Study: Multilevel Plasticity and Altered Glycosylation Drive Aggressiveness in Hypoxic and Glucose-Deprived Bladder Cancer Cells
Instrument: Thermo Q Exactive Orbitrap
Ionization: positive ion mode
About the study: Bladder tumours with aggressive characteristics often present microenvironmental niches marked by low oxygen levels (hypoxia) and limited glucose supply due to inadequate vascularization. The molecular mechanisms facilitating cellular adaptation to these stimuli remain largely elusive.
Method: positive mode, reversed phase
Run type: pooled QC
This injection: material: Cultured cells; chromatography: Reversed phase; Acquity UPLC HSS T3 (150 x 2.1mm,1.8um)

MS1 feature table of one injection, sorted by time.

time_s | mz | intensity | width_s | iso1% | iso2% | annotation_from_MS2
116 | 710.219 | 6.0e5 | 5 | - | - |
116 | 709.789 | 5.9e5 | 6 | - | - |
116 | 621.568 | 5.6e5 | 6 | - | - |
117 | 146.117 | 5.3e5 | 6 | - | - |
118 | 298.097 | 5.9e6 | 4 | 12 | - | C11H15N5O3S [M+H]+
118 | 136.062 | 6.2e5 | 5 | - | - |
119 | 200.047 | 1.4e8 | 4 | 10 | 32 |
119 | 154.042 | 3.8e7 | 4 | 8 | 33 | C8H9ClN+
119 | 84.081 | 5.2e6 | 10 | - | - |
119 | 188.071 | 4.5e6 | 5 | - | - |
119 | 205.097 | 4.1e6 | 5 | 11 | - | Tryptophan, C11H12N2O2 [M+H]+
119 | 118.065 | 2.8e6 | 5 | - | - | C8H8N+
119 | 119.073 | 1.2e6 | 4 | - | - |
119 | 283.999 | 5.9e5 | 4 | - | - |
119 | 141.010 | 5.7e5 | 4 | - | - |
119 | 299.972 | 5.0e5 | 5 | - | - |
123 | 167.107 | 7.1e5 | 25 | 14 | - |
123 | 225.110 | 4.0e5 | 19 | - | - |
126 | 110.522 | 4.3e5 | 15 | - | - |
127 | 174.185 | 1.5e6 | 9 | 11 | - |
128 | 169.977 | 1.1e6 | 340 | - | - |
130 | 84.081 | 4.8e6 | 20 | - | - |
130 | 246.170 | 4.2e6 | 8 | 13 | - |
131 | 130.159 | 5.7e6 | 20 | 8 | - |
132 | 155.107 | 5.7e5 | 26 | - | - |
135 | 102.014 | 3.9e6 | 214 | 2 | - |
136 | 113.964 | 2.1e7 | 30 | 3 | - |
136 | 183.102 | 1.2e6 | 20 | 11 | - |
138 | 122.097 | 5.5e6 | 28 | 9 | - |
141 | 109.023 | 4.4e5 | 7 | - | - |
142 | 81.521 | 3.5e6 | 30 | - | - |
142 | 214.063 | 1.0e6 | 4 | - | - |
142 | 215.125 | 5.4e5 | 10 | - | - |
150 | 109.023 | 4.2e5 | 11 | - | - |
152 | 240.180 | 9.2e5 | 8 | 10 | - | C10H22O5 [M+NH4]+
152 | 170.118 | 4.6e5 | 5 | - | - |
153 | 123.117 | 8.8e5 | 11 | 8 | - |
153 | 107.086 | 5.0e5 | 21 | - | - |
155 | 84.081 | 4.8e6 | 19 | - | - |
155 | 99.014 | 5.1e5 | 93 | - | - |
156 | 89.507 | 5.0e6 | 25 | - | - |
156 | 198.001 | 4.3e5 | 194 | - | - |
162 | 84.960 | 9.3e5 | 367 | - | - |
162 | 211.133 | 6.5e5 | 12 | 13 | - |
165 | 81.521 | 4.0e6 | 21 | - | - |
166 | 109.023 | 6.0e5 | 9 | - | - |
170 | 123.041 | 2.9e6 | 53 | - | - |
171 | 165.091 | 2.6e6 | 9 | 11 | - | C10H13O2+
171 | 143.049 | 1.4e6 | 9 | - | - |
171 | 116.107 | 7.1e5 | 16 | - | - |
171 | 267.054 | 6.0e5 | 9 | - | - |
171 | 131.541 | 5.8e5 | 9 | - | - |
173 | 81.521 | 4.2e6 | 15 | - | - |
173 | 251.185 | 1.0e6 | 7 | 12 | - |
176 | 84.081 | 4.8e6 | 62 | - | - |
176 | 309.127 | 6.2e5 | 5 | - | - |
176 | 97.515 | 5.5e5 | 307 | 13 | - |
177 | 218.211 | 1.0e6 | 5 | - | - |
177 | 109.023 | 5.9e5 | 10 | - | - |
178 | 179.990 | 4.5e5 | 220 | - | - |
182 | 113.964 | 2.2e7 | 245 | - | - |
182 | 231.971 | 6.4e5 | 200 | - | - |
182 | 262.237 | 4.1e5 | 4 | - | - |
183 | 247.943 | 1.4e6 | 213 | - | - |
186 | 81.521 | 4.2e6 | 9 | - | - |
189 | 284.058 | 5.9e5 | 5 | - | - |
192 | 216.196 | 1.4e6 | 7 | 11 | - | C12H26NO2+
192 | 110.522 | 7.7e5 | 69 | - | - |
194 | 98.513 | 6.8e6 | 9 | - | - |
197 | 89.507 | 5.7e6 | 13 | - | - |
197 | 81.521 | 4.5e6 | 11 | - | - |
197 | 144.043 | 6.2e5 | 204 | - | - |
201 | 198.149 | 4.7e5 | 6 | - | - |
204 | 111.969 | 1.6e6 | 305 | - | - |
204 | 207.159 | 4.1e5 | 6 | - | - |
208 | 114.967 | 5.4e5 | 291 | - | - |
211 | 183.078 | 5.4e5 | 6 | - | - |
213 | 89.507 | 5.5e6 | 9 | - | - |
213 | 81.521 | 4.4e6 | 19 | - | - |
213 | 219.948 | 5.8e5 | 195 | - | - |
213 | 90.009 | 4.0e5 | 39 | - | - |
215 | 130.123 | 6.3e5 | 10 | - | - |
217 | 171.149 | 6.9e5 | 32 | - | - |
217 | 163.075 | 5.9e5 | 11 | 12 | - |
221 | 109.023 | 7.4e5 | 9 | - | - |
222 | 143.040 | 1.3e7 | 208 | - | - |
224 | 89.507 | 5.7e6 | 15 | - | - |
224 | 81.521 | 4.7e6 | 11 | - | - |
224 | 112.967 | 3.7e6 | 401 | - | - |
230 | 212.165 | 6.5e5 | 6 | - | - |
233 | 246.243 | 8.5e5 | 6 | - | - |
234 | 91.028 | 4.2e5 | 295 | - | - |
237 | 81.521 | 4.7e6 | 7 | - | - |
238 | 244.206 | 1.6e6 | 9 | 20 | - |
238 | 287.889 | 7.0e5 | 228 | - | - |
239 | 89.507 | 5.8e6 | 10 | - | - |
239 | 110.522 | 9.4e5 | 50 | - | - |
239 | 73.533 | 5.9e5 | 345 | - | - |
240 | 98.513 | 7.7e6 | 213 | - | - |
240 | 109.023 | 7.6e5 | 14 | - | - |
